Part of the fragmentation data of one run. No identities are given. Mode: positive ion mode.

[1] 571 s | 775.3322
         m/z    intensité
     89.0590            2
    119.0520            3
    133.0855            4
    147.0470            3
    149.0451            2
    163.0786            2
    167.0559            2
    177.1126            1
    189.0920            1
    207.1038            2
    239.0950            2
    251.1299            2
    281.2453            1
    283.2627            5
    284.2665            4
    771.6085            1
    772.9486            1
    773.4312            8
    775.3317          100

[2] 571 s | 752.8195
         m/z    intensité
     89.0593            2
    119.0517            3
    133.0853            3
    147.0471            3
    149.0444            1
    163.0779            2
    167.0553            2
    177.1121            1
    189.0945            1
    207.1040            3
    221.0833            1
    225.0425            1
    239.0946            2
    251.1315            2
    281.2470            1
    750.4342            1
    750.9368            1
    752.8187          100

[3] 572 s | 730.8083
         m/z    intensité
     89.0596            2
    119.0517            3
    133.0858            4
    145.0682            1
    147.0474            4
    163.0786            3
    167.0556            2
    189.0950            1
    207.1055            3
    225.0443            1
    239.0951            2
    251.1308            1
    281.2484            2
    283.2632           15
    284.2667           10
    285.2699            2
    727.5862            2
    728.4235            2
    728.5892            1
    728.9264            2
    730.8070          100

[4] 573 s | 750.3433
         m/z    intensité
     89.0587           25
    119.0512           54
    133.0851           40
    145.0671           11
    147.0470           35
    149.0458           18
    163.0778           35
    167.0549           16
    177.1124           21
    189.0944           16
    207.1045           37
    219.2112           10
    225.0428           11
    233.1208           13
    239.0969           19
    251.1300           23
    253.2156           20
    281.2469          100
    282.2512           25
    299.0616           13
    309.2793           62
    310.2833           13
    731.3344           10

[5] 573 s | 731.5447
         m/z    intensité
    119.0518            1
    133.0849            1
    227.1990            1
    255.2313            1
    281.2464            1
    283.2629            3
    284.2670            3
    285.2714            1
    728.4268            1
    728.5894            1
    728.9250            1
    729.4071            5
    729.5266            1
    729.9057            5
    731.5444          100

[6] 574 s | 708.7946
         m/z    intensité
     89.0592            2
    119.0529            3
    133.0864            5
    147.0462            5
    149.0446            2
    163.0786            3
    167.0556            3
    189.0945            2
    207.1050            3
    227.1990            2
    239.0951            3
    255.2326            5
    281.2472            4
    283.2630            6
    299.0635            2
    706.4111            6
    706.9146            5
    708.7933          100

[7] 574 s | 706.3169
         m/z    intensité
     89.0591           34
    119.0517           61
    133.0852           56
    145.0674           18
    147.0470           54
    149.0449           19
    163.0784           52
    167.0560           46
    207.1063           37
    225.0427           23
    227.2007           19
    239.0939           29
    251.1320           24
    281.2482          100
    282.2513           32
    283.2619           24
    299.0623           21
    309.2793           50
    687.3051           20
    703.5244           18

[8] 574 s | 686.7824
         m/z    intensité
     89.0600            2
    119.0515            3
    133.0858            4
    147.0484            4
    163.0778            2
    167.0559            3
    207.1065            3
    225.0442            2
    239.0951            2
    255.2332            5
    256.2359            2
    281.2471            3
    283.2637            9
    284.2669            5
    667.4529            1
    683.5432            1
    684.3974            4
    684.5486            2
    684.9009            5
    686.7816          100

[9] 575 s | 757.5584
         m/z    intensité
    199.1693            1
    223.0683            1
    227.2014            2
    255.2318            3
    256.2393            1
    269.2469            1
    283.2631            1
    297.2786            1
    307.2617            1
    309.2769            4
    310.2816            6
    311.2867            2
    475.2935            1
    753.8216            2
    754.3173            2
    754.5173            1
    754.6075            1
    754.8194            1
    755.3232            1
    755.4191            1
    755.8243            1
    757.5586          100

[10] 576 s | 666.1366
         m/z    intensité
    117.0900           11
    133.0876           11
    175.1332           30
    186.1228           15
    233.1748           11
    255.2329           39
    283.2636           53
    313.1969           16
    331.2099           21
    351.2231           11
    371.2406           14
    380.2455           12
    389.2507           33
    409.2687           22
    438.2865           28
    438.7896           15
    447.2949           50
    467.3077           19
    505.3360           31
    506.3404           15
    525.3495           16
    563.3762           34
    621.4163           26
    622.4249           14
    663.3733           20
    663.8694           21
    664.2656          100
    664.3679           17

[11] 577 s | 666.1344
         m/z    intensité
    117.0912           21
    175.1339           27
    233.1739           24
    255.2316           55
    283.2623          100
    351.2229           22
    371.2399           21
    380.2469           22
    389.2505           58
    409.2659           32
    438.2888           44
    438.7912           20
    447.2911           56
    448.2944           31
    467.3068           29
    467.8065           21
    496.3274           23
    496.8301           20
    505.3331           57
    525.3517           29
    563.3746           53
    621.4162           52
    622.4203           19
    663.3676           81
    663.8681           83
    664.2629           55
    664.3657           37
    664.5176           25

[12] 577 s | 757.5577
         m/z    intensité
    133.0833            2
    137.1311            1
    171.1384            3
    202.1123            1
    205.1273            1
    207.1027            1
    227.1997            3
    228.2030            1
    233.1208            1
    255.2319            5
    256.2314            1
    269.2487            4
    283.2614            5
    295.2697            3
    297.2782            2
    307.2642            3
    309.2790            4
    310.2807            3
    361.1636            1
    753.5732            1
    753.8193            3
    754.3169            3
    754.5872            1
    754.8224            1
    754.8890            2
    755.5466            3
    755.6573            2
    757.5554          100

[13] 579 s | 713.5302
         m/z    intensité
     89.0610            1
    133.0873            1
    199.1686            1
    227.1977            1
    255.2307            4
    256.2331            1
    269.2445            1
    283.2620            2
    297.2823            1
    307.2623            1
    309.2769            2
    310.2820            2
    311.2841            1
    401.2251            1
    431.2679            1
    709.8690            1
    710.3792            1
    710.5562            1
    710.7744            1
    711.5119            2
    713.5297          100

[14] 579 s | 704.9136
         m/z    intensité
     89.0586            4
    119.0523            4
    121.1003            6
    133.0848            8
    163.0751            5
    165.0896            3
    167.0546            3
    177.1113            6
    189.0915            4
    213.1849            3
    219.2105            5
    253.2157            9
    269.2449            4
    281.2466           68
    282.2490           13
    283.2568            4
    299.0601            5
    300.0641            5
    309.2775          100
    310.2811           11
    311.2935            3
    701.3928           11
    701.4875            3
    701.8920           17
    702.3895            7
    702.5277            4
    702.8885            6
    703.3875            4

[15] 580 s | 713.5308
         m/z    intensité
    119.0528            2
    133.0855            1
    135.1171            1
    171.1362            2
    199.1687            2
    227.2005            2
    255.2313            7
    256.2346            1
    269.2486            2
    279.2339            1
    283.2627            6
    284.2677            2
    299.0612            1
    307.2663            1
    309.2771            2
    310.2787            3
    311.2893            2
    401.2281            3
    429.2599            1
    431.2799            2
    601.4006            2
    645.5161            1
    709.7291            1
    709.8751            1
    709.9171            1
    710.5665            2
    711.5129            2
    713.5306          100

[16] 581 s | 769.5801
         m/z    intensité
    177.1097            1
    227.2012            3
    228.2038            1
    229.2072            1
    241.2158            1
    253.2144            1
    255.2301            1
    256.2351            1
    269.2480            1
    281.2480            1
    283.2618            3
    284.2672            2
    285.2691            1
    485.2865            1
    766.4445            1
    766.6121            1
    767.4315            4
    767.5991            2
    767.9318            4
    769.5793          100

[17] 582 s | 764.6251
         m/z    intensité
    133.0868            5
    227.2006          100
    228.2043           13
    241.2173            6
    255.2323           33
    256.2344            6
    269.2469           31
    270.2501            5
    281.2457            3
    283.2629           97
    284.2661           16
    764.6217            5

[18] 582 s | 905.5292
         m/z    intensité
     89.0578            6
    115.0759            4
    133.0852           15
    134.0872            4
    145.0676            4
    147.0480            5
    159.1006            4
    163.0776            5
    177.1116            5
    189.0953            4
    207.1054           10
    227.1998           16
    233.1203            3
    251.1294            5
    255.2313          100
    256.2347           14
    283.2625           81
    284.2671           16
    299.0620            4
    300.0636            3
    309.2776            5
    333.1877            3
    903.6542            7
    905.5246            7

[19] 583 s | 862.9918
         m/z    intensité
     89.0590            6
    119.0516            6
    133.0855           10
    147.0453            6
    163.0785            5
    177.1103            6
    189.0940            5
    207.1038            5
    227.1985            8
    231.1390            4
    251.1296            7
    255.2312           90
    256.2348           18
    257.2376            3
    267.2294            4
    283.1759            3
    283.2628          100
    284.2658           30
    285.2705            4
    307.2621            5
    309.2760            5
    311.2918            4
    377.2132            4
    819.3807            6
    859.6194            4
    860.5102            5
    860.6362            5
    862.9907           94

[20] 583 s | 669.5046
         m/z    intensité
    133.0848            4
    144.0825            2
    227.1976            3
    255.2310            7
    256.2350            3
    269.2436            2
    283.2646            4
    297.2750            3
    307.2588            2
    309.2737            2
    310.2814            3
    333.1701            2
    389.2519            2
    415.2784            3
    438.7823            3
    535.4294            2
    557.3909            2
    666.3471            2
    666.5375            5
    666.6962            2
    666.7725            3
    666.9454            2
    667.1158            2
    667.3091            2
    667.3510            2
    667.4516           10
    667.7840           11
    669.5041          100

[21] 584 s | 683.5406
         m/z    intensité
    117.0908            3
    175.1326            3
    255.2302            3
    281.2481            6
    282.2531            4
    283.2630            3
    284.2656            3
    309.2794            2
    331.2108            2
    371.2411            2
    380.2437            2
    389.2483            4
    409.2661            3
    438.2856            2
    447.2922            2
    448.2937            2
    467.3075            2
    496.3293            2
    505.3329            3
    563.3752            3
    621.4158            4
    622.4179            2
    679.4619            3
    680.3713            2
    680.8722            3
    681.3709            2
    681.5220            2
    683.5413          100

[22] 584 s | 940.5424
         m/z    intensité
     89.0596           12
    115.0733            5
    119.0526            6
    121.1008            5
    133.0847           14
    145.0645            6
    147.0461            8
    159.1008            5
    163.0763           10
    177.1127           13
    189.0939            5
    207.1047            6
    219.2120            6
    251.1322            6
    253.2149           13
    263.2345            6
    281.2466          100
    282.2495           24
    283.2567            6
    305.1530            5
    309.2775           31
    310.2820           14
    325.2751            7
    937.0148            5
    937.4298            7
    938.0112            6
    938.5638            5
    940.5443           11

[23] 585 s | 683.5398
         m/z    intensité
    117.0907            3
    175.1321            5
    233.1725            3
    281.2451            3
    283.2646            3
    313.1962            3
    331.2095            3
    351.2232            3
    380.2469            2
    380.7472            2
    389.2502            4
    409.2646            4
    438.2875            4
    447.2912            7
    467.3085            3
    496.3266            3
    505.3318            6
    525.8553            2
    563.3771            3
    564.3789            2
    621.4136            5
    622.4219            3
    679.4596            4
    680.3754            3
    680.4595            2
    680.8732            3
    681.5209            3
    683.5401          100

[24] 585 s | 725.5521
         m/z    intensité
     89.0592            2
    133.0861            4
    167.0564            1
    177.1120            3
    221.1405            1
    227.2020            1
    228.2002            1
    239.0932            1
    241.2143            1
    251.1281            1
    253.2159            1
    255.2301            1
    269.2482            1
    270.2504            1
    281.2471            2
    283.1750            2
    283.2632            3
    284.2661            1
    331.1618            1
    437.2393            1
    722.9130            1
    723.4042            7
    723.5716            4
    723.9026            7
    725.5511          100

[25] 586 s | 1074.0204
         m/z    intensité
     89.0588           46
    115.0747           27
    117.0909           10
    119.0515           45
    133.0854          100
    144.0774           16
    145.0669           19
    147.0462           39
    159.1009           28
    163.0783           32
    166.0891           19
    177.1118           54
    188.1019           13
    189.0937           26
    191.0732           11
    205.1232           10
    207.1046           49
    221.1380           18
    233.1211           19
    239.0957           15
    251.1301           45
    265.1622           11
    295.1540           15
    299.0612           10
    355.0690           12
   1071.5417           10
   1072.0413           10
   1074.0194           60

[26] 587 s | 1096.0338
         m/z    intensité
     89.0587           54
    115.0747           20
    119.0511           41
    131.0692           15
    133.0854          100
    134.0883           18
    145.0667           24
    147.0463           52
    159.1008           36
    163.0778           47
    175.0964           25
    177.1122           79
    178.1150           14
    188.1025           17
    189.0936           32
    191.0720           15
    203.1263           14
    207.1037           75
    221.1379           25
    231.1397           14
    233.1196           32
    239.0965           25
    251.1294           50
    295.1534           14
    299.0645           18
    309.1872           15
    339.1845           13
   1096.0332           58

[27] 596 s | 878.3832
         m/z    intensité
     89.0593            2
    115.0753            1
    119.0521            2
    133.0858            4
    144.0768            1
    145.0687            1
    147.0467            2
    149.0452            1
    159.1008            1
    163.0785            3
    167.0551            1
    177.1126            2
    189.0941            1
    207.1050            3
    221.0847            1
    225.0435            1
    239.0950            1
    251.1305            1
    281.0512            1
    875.9008            1
    876.4818            1
    878.3835          100

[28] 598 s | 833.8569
         m/z    intensité
     89.0594            4
    119.0525            4
    133.0868            6
    145.0683            2
    147.0485            5
    163.0782            2
    177.1130            2
    189.0948            3
    207.1045            5
    209.1022            2
    225.0440            2
    226.9480            2
    239.0960            3
    251.1322            3
    281.1210            1
    281.2480            4
    299.0626            3
    437.2296            2
    797.4400            2
    797.9530            1
    798.4353            2
    831.4758            5
    831.9753            3
    833.8554          100

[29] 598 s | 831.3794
         m/z    intensité
     89.0580           19
    119.0518           50
    133.0863           70
    147.0467           67
    148.0513           20
    163.0779           77
    164.0780           20
    167.0556           45
    177.1127           38
    189.0944           42
    195.0499           19
    207.1049           75
    216.9248           17
    226.0421           28
    226.9528           84
    239.0944           38
    240.0930           31
    241.0912           24
    251.1301           34
    281.2498          100
    282.2529           17
    309.2845           17
    362.9277           26
    420.8855           18
    827.3331           17
    827.8243           24
    828.8104           19
    829.3513           21

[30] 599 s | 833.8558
         m/z    intensité
     89.0588            9
    109.0989            9
    119.0490           45
    133.0850           23
    147.0462           10
    148.0502           14
    163.0776           12
    167.0549           18
    177.1105           23
    189.0975           12
    207.1072           16
    208.1089           12
    210.1175            9
    216.9195           11
    219.2293            9
    226.9116            9
    226.9545           16
    239.0943           16
    251.1367           12
    255.2349           11
    281.2484           11
    283.2611           19
    299.0663           15
    309.2766           10
    432.0829            9
    797.9498           12
    831.9630           10
    833.8521          100

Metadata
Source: Homo sapiens
Instrument: maXis
Preparation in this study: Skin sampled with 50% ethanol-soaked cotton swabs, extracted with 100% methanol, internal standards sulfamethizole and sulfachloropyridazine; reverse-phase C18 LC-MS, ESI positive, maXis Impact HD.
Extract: methanol 100%
Method: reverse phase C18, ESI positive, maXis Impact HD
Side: Right
Clinical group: transplant recipients, chronic illness
Treatment: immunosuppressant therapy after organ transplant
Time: clinic visit
Material: hand skin swab
Project: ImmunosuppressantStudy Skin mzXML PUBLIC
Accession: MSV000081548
